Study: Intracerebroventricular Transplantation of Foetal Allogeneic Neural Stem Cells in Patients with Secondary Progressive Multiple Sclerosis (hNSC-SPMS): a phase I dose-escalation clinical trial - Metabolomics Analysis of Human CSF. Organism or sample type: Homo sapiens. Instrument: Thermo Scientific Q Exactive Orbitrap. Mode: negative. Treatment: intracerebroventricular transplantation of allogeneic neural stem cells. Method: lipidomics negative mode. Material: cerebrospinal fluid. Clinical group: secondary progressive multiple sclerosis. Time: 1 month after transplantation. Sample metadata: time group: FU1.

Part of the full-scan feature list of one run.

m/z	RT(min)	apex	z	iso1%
393.9631	4.70	2.2e4	-	-
360.9771	4.70	2.2e4	-	-
279.0398	4.70	2.0e4	-	-
320.9550	4.70	1.7e4	-	-
192.9944	4.70	1.7e4	-	-
350.9484	4.70	1.7e4	-	-
212.9478	4.70	1.6e4	-	-
162.9646	4.70	1.5e4	-	-
337.9454	4.70	1.1e4	-	-
377.9675	4.70	9.5e3	-	-
413.2225	4.70	8.1e3	-	-
374.9929	4.71	8.9e4	-	-
203.9996	4.71	7.6e4	1	11
344.9997	4.71	6.4e4	1	14
220.9958	4.71	6.2e4	-	-
157.0349	4.71	4.6e4	-	-
329.0222	4.71	4.0e4	1	32
394.9819	4.71	3.0e4	-	-
377.9859	4.71	2.7e4	-	-
222.9771	4.71	2.6e4	-	-
346.0124	4.71	2.0e4	-	-
501.0271	4.71	1.7e4	-	-
456.9960	4.71	1.6e4	-	-
341.1097	4.71	1.5e4	-	-
320.9900	4.71	1.5e4	-	-
201.3230	4.71	1.3e4	-	-
319.9952	4.71	1.3e4	-	-
279.0760	4.71	1.1e4	-	-
144.8655	4.71	1.1e4	-	-
364.9890	4.71	1.1e4	-	-
238.9899	4.71	4.9e4	-	-
376.9881	4.71	4.8e4	-	-
237.9925	4.71	4.7e4	-	-
269.0135	4.71	4.2e4	-	-
441.0184	4.71	4.1e4	-	-
379.0042	4.71	3.7e4	1	33
425.0411	4.71	3.4e4	-	-
392.9659	4.71	3.2e4	-	-
174.9919	4.71	2.6e4	-	-
378.9840	4.71	2.4e4	-	-
194.9814	4.71	2.3e4	-	-
254.9489	4.71	2.1e4	-	-
476.9855	4.71	1.8e4	-	-
286.0008	4.71	1.8e4	-	-
243.9533	4.71	1.5e4	-	-
434.2189	4.71	1.5e4	-	-
171.0142	4.71	1.4e4	-	-
172.9936	4.71	1.0e4	-	-
394.9615	4.71	1.0e4	-	-
156.9901	4.71	9.2e3	-	-
231.0906	4.71	9.1e3	-	-
159.9781	4.71	8.7e3	-	-
299.0067	4.72	1.1e5	-	-
400.9990	4.72	4.2e4	-	-
303.0229	4.72	4.2e4	-	-
284.9911	4.72	2.4e4	-	-
258.9843	4.72	2.0e4	-	-
190.9856	4.72	1.7e4	-	-
523.0214	4.72	1.6e4	-	-
168.0020	4.72	1.4e4	-	-
301.0242	4.72	1.2e4	-	-
352.9334	4.72	1.2e4	-	-
305.0235	4.73	7.3e4	-	-
365.0323	4.73	6.6e4	-	-
316.9793	4.73	5.1e4	-	-
381.0104	4.73	4.2e4	-	-
325.0172	4.73	3.8e4	-	-
238.9692	4.73	3.7e4	-	-
238.8919	4.73	3.6e4	-	-
318.9938	4.73	3.6e4	-	-
260.9541	4.73	3.5e4	-	-
178.9501	4.73	3.4e4	-	-
447.0355	4.73	3.2e4	-	-
398.9824	4.73	3.0e4	-	-
271.9411	4.73	2.9e4	-	-
317.9768	4.73	2.4e4	-	-
243.0139	4.73	2.4e4	-	-
161.0097	4.73	2.2e4	-	-
407.0206	4.73	2.2e4	-	-
463.0133	4.73	2.1e4	-	-
291.0081	4.73	2.0e4	-	-
174.9540	4.73	1.9e4	-	-
260.8741	4.73	1.8e4	-	-
276.9318	4.73	1.7e4	-	-
318.9746	4.73	1.7e4	-	-
172.9572	4.73	1.5e4	-	-
480.9859	4.73	1.5e4	-	-
229.9297	4.73	1.5e4	-	-
127.0002	4.73	1.4e4	-	-
215.0047	4.73	1.4e4	-	-
222.6790	4.73	1.2e4	-	-
211.9189	4.73	1.2e4	-	-
196.9940	4.73	1.1e4	-	-
240.9688	4.73	1.1e4	-	-
171.0268	4.73	1.0e4	-	-
141.0523	4.74	4.7e4	-	-
282.9487	4.74	2.9e4	-	-
174.9334	4.74	8.7e3	-	-
250.1451	4.74	7.5e3	-	-
135.0472	4.75	1.6e4	-	-
